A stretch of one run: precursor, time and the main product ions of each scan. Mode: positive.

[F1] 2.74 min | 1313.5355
Mass      rel. int.
-------------------
453.1591  67
1154.6724 16
1222.4585 8
1306.2500 23
1313.5470 999

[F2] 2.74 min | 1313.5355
Mass      rel. int.
-------------------
625.2562  11
961.8596  12
969.4133  11
1111.5013 23
1313.5450 999

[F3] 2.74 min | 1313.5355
Mass      rel. int.
-------------------
99.0787   30
155.0648  29
281.0956  20
453.1873  8
535.2277  32
539.2213  5
540.2176  15
625.2388  27
707.1104  34
711.2750  117
713.2947  19
883.3616  41
1141.4675 33
1227.4688 8
1309.4211 6
1313.5392 999

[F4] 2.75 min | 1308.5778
Mass      rel. int.
-------------------
155.0751  203
757.3534  96
1292.5394 81
1301.3807 37
1302.0062 37
1306.5625 20
1308.5769 999

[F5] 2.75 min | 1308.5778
Mass      rel. int.
-------------------
155.0671  235
156.0754  180
173.0774  58
241.1144  104
242.1160  80
259.1101  114
327.1535  119
345.1497  450
413.1903  154
517.2153  30
603.2674  36
691.3020  53
775.3188  78
843.3726  39
1293.5820 38
1308.5823 999

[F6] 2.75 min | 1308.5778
Mass      rel. int.
-------------------
69.0323   548
87.0405   70
155.0694  999
156.0685  66
173.0809  65
241.1049  579
242.0995  49
259.1106  113
269.1287  46
327.1495  279
345.1625  161
386.8870  52
413.1746  145
414.1776  50
431.1864  53
500.2115  40
517.2220  78
585.2352  120
588.2641  64
689.3002  105
757.3320  92
1308.5708 124

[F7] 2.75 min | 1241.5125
Mass      rel. int.
-------------------
195.0584  14
281.0949  57
453.1569  12
711.2987  5
883.3585  9
1116.2346 6
1118.4580 19
1224.3331 13
1232.5436 10
1234.7966 10
1235.6669 6
1241.5222 999

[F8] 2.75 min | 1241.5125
Mass      rel. int.
-------------------
341.2902  24
367.1497  11
553.2063  18
625.2300  43
667.2864  7
712.2872  7
811.3669  12
813.7840  13
1200.8533 8
1205.3274 17
1233.3026 6
1233.6549 6
1235.5778 9
1238.8279 8
1241.5247 999

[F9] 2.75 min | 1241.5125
Mass      rel. int.
-------------------
83.0830   26
87.0438   40
155.0690  14
195.0587  56
202.8189  19
281.1018  66
331.1731  33
367.1310  93
453.1578  26
454.1641  28
467.6922  10
470.0582  11
539.2028  16
625.2496  13
711.2818  18
725.2975  13
726.2827  32
797.2947  37
811.2951  52
884.3453  21
886.0743  26
940.0649  14
983.4004  29
990.4233  63
1070.4961 13
1156.4698 16
1165.4132 53
1241.5200 999

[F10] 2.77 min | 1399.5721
Mass      rel. int.
-------------------
646.5590  11
712.5273  6
1056.4215 22
1386.9797 13
1399.5840 999

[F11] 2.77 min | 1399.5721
Mass      rel. int.
-------------------
281.0918  10
367.1451  34
1056.4197 8
1247.2334 33
1391.2325 16
1391.8339 6
1399.5818 999

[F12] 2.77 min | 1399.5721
Mass      rel. int.
-------------------
250.9715  7
367.1436  36
368.1313  38
399.7926  19
453.1782  37
454.1900  27
625.2441  7
969.4106  13
1141.5405 7
1227.4855 6
1323.1285 30
1324.5601 14
1399.5747 999

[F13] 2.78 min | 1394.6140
Mass      rel. int.
-------------------
245.0732  215
603.2593  275
753.4525  815
970.5013  298
1039.4513 646
1110.6505 297
1304.7683 98
1379.1613 234
1394.6301 999

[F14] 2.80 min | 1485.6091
Mass      rel. int.
-------------------
625.2269  26
1055.4745 34
1412.8914 32
1463.6658 16
1485.6158 999

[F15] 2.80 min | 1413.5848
Mass      rel. int.
-------------------
195.0564  35
453.1653  10
625.2324  16
708.2230  6
798.3198  8
1387.3641 7
1404.2484 9
1413.5862 999

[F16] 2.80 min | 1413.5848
Mass      rel. int.
-------------------
69.0323   32
195.0747  11
453.1820  18
539.2042  17
625.2679  14
726.8677  11
844.1442  15
850.4348  9
897.3794  13
933.1213  9
1156.5168 12
1327.5524 18
1405.1426 9
1405.5232 16
1406.6078 8
1409.2675 9
1409.4102 16
1413.5885 999

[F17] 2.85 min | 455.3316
Mass      rel. int.
-------------------
455.2862  10
455.3354  999

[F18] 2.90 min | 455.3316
Mass      rel. int.
-------------------
453.9978  19
455.1640  25
455.2758  27
455.3344  999
455.4538  14

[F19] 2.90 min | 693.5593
Mass      rel. int.
-------------------
289.0851  9
693.5684  999

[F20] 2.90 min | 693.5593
Mass      rel. int.
-------------------
177.1087  7
466.1689  7
693.5685  999

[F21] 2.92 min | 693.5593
Mass      rel. int.
-------------------
85.1001   5
201.1148  12
309.2789  8
458.2514  6
593.3921  11
693.5658  999

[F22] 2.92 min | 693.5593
Mass      rel. int.
-------------------
89.0589   10
127.0344  14
227.1807  13
247.0933  18
257.1219  15
275.0702  6
324.1511  7
387.2691  8
422.2222  6
495.2926  10
507.0887  10
593.3640  11
635.4225  20
637.3073  5
675.5378  6
689.6936  11
691.9309  12
693.5652  999

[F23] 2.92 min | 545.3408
Mass      rel. int.
-------------------
71.0859   50
165.0918  107
170.0797  20
216.0942  65
223.1294  28
250.1488  16
291.1957  100
391.2796  27
431.2590  21
458.2582  75
466.1385  73
502.2097  23
529.3328  20
542.1862  25
543.0803  15
545.3461  999

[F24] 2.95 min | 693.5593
Mass      rel. int.
-------------------
366.1269  7
451.2389  10
466.3325  7
611.4075  8
693.5632  999

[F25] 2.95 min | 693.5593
Mass      rel. int.
-------------------
107.0850  9
130.0713  10
259.1656  15
288.0911  6
334.1180  5
340.2896  7
346.3569  7
379.2764  7
409.1673  6
477.2293  5
551.2973  10
659.4647  10
693.5640  999

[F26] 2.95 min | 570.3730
Mass      rel. int.
-------------------
97.0275   17
181.0929  42
197.0788  16
205.0654  14
381.3046  23
434.1495  17
531.6655  12
570.3765  999

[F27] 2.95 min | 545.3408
Mass      rel. int.
-------------------
111.0418  45
119.0447  67
141.0884  37
184.0730  23
214.0403  42
265.1163  66
265.1805  19
289.3470  89
478.0302  68
482.3645  48
517.3093  48
529.3509  26
529.4088  62
531.3637  89
545.3442  999

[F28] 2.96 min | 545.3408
Mass      rel. int.
-------------------
111.0441  92
111.0693  103
119.0502  245
133.0620  150
155.1389  104
214.0446  31
215.0498  57
234.1069  27
249.1472  27
260.2130  47
266.1078  23
285.7969  26
286.2214  57
310.1300  108
312.1862  51
317.1291  44
318.1829  21
348.0320  39
356.2074  77
367.2733  94
383.2433  46
385.1337  47
385.2694  49
408.2926  26
431.3415  98
512.0615  77
545.3408  999

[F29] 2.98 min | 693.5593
Mass      rel. int.
-------------------
259.0850  6
691.2020  6
693.5653  999

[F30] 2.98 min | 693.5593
Mass      rel. int.
-------------------
453.0620  6
579.2180  6
583.3234  8
693.5639  999

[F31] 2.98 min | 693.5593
Mass      rel. int.
-------------------
174.0532  10
261.0903  26
397.1558  7
407.2384  10
485.3385  15
556.5513  14
659.5898  11
690.5394  11
691.2505  14
693.5666  999

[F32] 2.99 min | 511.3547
Mass      rel. int.
-------------------
154.0833  26
165.1014  16
279.1404  56
311.3019  19
326.1826  12
357.2206  31
363.2451  21
369.2584  21
385.1270  34
428.3165  18
452.3133  22
476.3278  33
494.3074  33
509.1788  24
511.3611  999

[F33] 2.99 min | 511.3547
Mass      rel. int.
-------------------
165.1108  25
167.0625  25
167.1112  39
205.1231  37
233.1075  35
257.0889  26
369.7978  15
439.2621  47
458.2236  41
467.2965  12
467.3324  12
481.2663  48
497.1148  28
509.1437  6
509.4355  20
511.3570  999

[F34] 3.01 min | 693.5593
Mass      rel. int.
-------------------
303.1556  16
313.2805  11
391.2012  17
446.1118  5
471.3327  9
693.5632  999

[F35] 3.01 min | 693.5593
Mass      rel. int.
-------------------
85.0998   14
165.1107  15
392.1965  17
551.5079  6
557.5422  7
568.3637  18
637.4722  11
659.4841  22
661.4334  13
690.7483  9
691.7347  8
693.5605  999

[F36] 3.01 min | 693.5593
Mass      rel. int.
-------------------
85.0622   67
89.0623   61
95.0831   16
111.0436  101
119.0853  61
147.0633  60
157.0809  28
188.0685  18
313.2761  38
318.1221  12
387.2547  13
391.3069  13
483.3582  15
505.3388  18
506.3411  49
517.3625  27
604.4055  19
622.5958  31
638.9479  13
647.3511  23
656.4595  19
679.4485  53
693.5610  999

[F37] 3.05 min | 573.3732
Mass      rel. int.
-------------------
353.2632  28
354.2791  39
569.8965  28
573.3749  999

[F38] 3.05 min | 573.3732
Mass      rel. int.
-------------------
242.0828  42
396.3425  37
414.3440  43
573.3716  999

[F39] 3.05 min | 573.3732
Mass      rel. int.
-------------------
79.0552   982
100.0735  517
105.0554  533
133.0489  616
140.0392  524
217.0870  999
223.0877  719
244.1638  877
267.2169  979
352.2573  617
353.2632  528
515.3674  199
531.3220  630
573.3699  326

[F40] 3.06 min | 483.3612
Mass      rel. int.
-------------------
480.4821  18
483.3589  999

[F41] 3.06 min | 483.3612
Mass      rel. int.
-------------------
111.0026  15
136.0899  22
153.1048  31
154.1112  28
178.1227  29
372.3082  30
447.3313  23
480.8765  28
481.1038  14
483.3597  999

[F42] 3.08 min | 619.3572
Mass      rel. int.
-------------------
230.1084  21
296.0908  23
391.2180  108
452.3495  23
549.8401  33
619.3569  999

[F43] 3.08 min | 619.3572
Mass      rel. int.
-------------------
99.9880   90
104.9913  17
173.0816  30
203.0711  13
221.1133  60
259.1108  77
266.9601  19
391.2110  85
442.3362  17
448.2317  35
619.3567  999

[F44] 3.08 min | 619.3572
Mass      rel. int.
-------------------
69.0347   139
109.1074  284
137.0603  137
153.1217  67
167.0312  115
173.0864  297
219.1386  261
233.0921  143
236.0944  91
247.1672  54
271.0872  198
277.2592  215
355.3658  90
491.3376  196
515.3052  110
560.3947  52
571.3362  180
573.3621  121
619.3527  999

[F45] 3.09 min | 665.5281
Mass      rel. int.
-------------------
57.0338   14
74.0732   8
105.0726  13
140.0664  23
253.1054  10
300.0723  6
361.2849  19
409.2923  17
436.2361  7
437.3186  11
442.2230  23
473.3167  14
477.3500  6
492.0407  9
644.0182  8
649.4524  8
665.5287  999

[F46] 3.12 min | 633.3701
Mass      rel. int.
-------------------
95.0860   48
97.1078   126
235.1332  93
316.1918  30
505.4355  78
615.3243  94
619.6028  31
633.3790  999

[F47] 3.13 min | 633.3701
Mass      rel. int.
-------------------
127.0382  67
141.0554  152
155.0705  125
221.1440  120
273.1293  70
273.2278  125
277.0981  70
278.1115  77
325.1703  90
325.3134  74
408.2086  103
447.3684  85
449.3343  54
461.3648  94
472.3058  110
518.3599  50
598.5150  104
601.4536  26
617.4421  55
633.3759  999

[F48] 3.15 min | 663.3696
Mass      rel. int.
-------------------
553.6310  5
582.0239  6
660.3580  7
663.3657  999

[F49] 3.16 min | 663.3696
Mass      rel. int.
-------------------
119.0530  8
133.0828  9
137.1019  12
173.8610  6
176.0759  11
222.0712  7
282.2761  8
407.1474  9
551.3241  5
607.3876  10
646.9953  7
663.3657  999

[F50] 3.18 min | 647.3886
Mass      rel. int.
-------------------
152.1477  83
644.0723  8
647.3945  999

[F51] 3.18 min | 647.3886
Mass      rel. int.
-------------------
217.0966  20
362.0796  15
391.2048  6
392.2177  11
475.2920  18
524.0864  12
643.9757  6
644.8798  8
647.3922  999

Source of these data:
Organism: Antarctic bacteria
MS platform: Agilent QTOF
Study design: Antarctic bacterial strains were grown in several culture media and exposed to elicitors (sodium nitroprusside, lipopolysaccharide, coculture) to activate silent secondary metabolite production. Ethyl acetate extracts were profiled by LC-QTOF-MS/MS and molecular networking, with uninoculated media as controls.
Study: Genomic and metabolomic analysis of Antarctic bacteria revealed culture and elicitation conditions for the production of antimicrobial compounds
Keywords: Metabolome, Antarctic, Bacteria
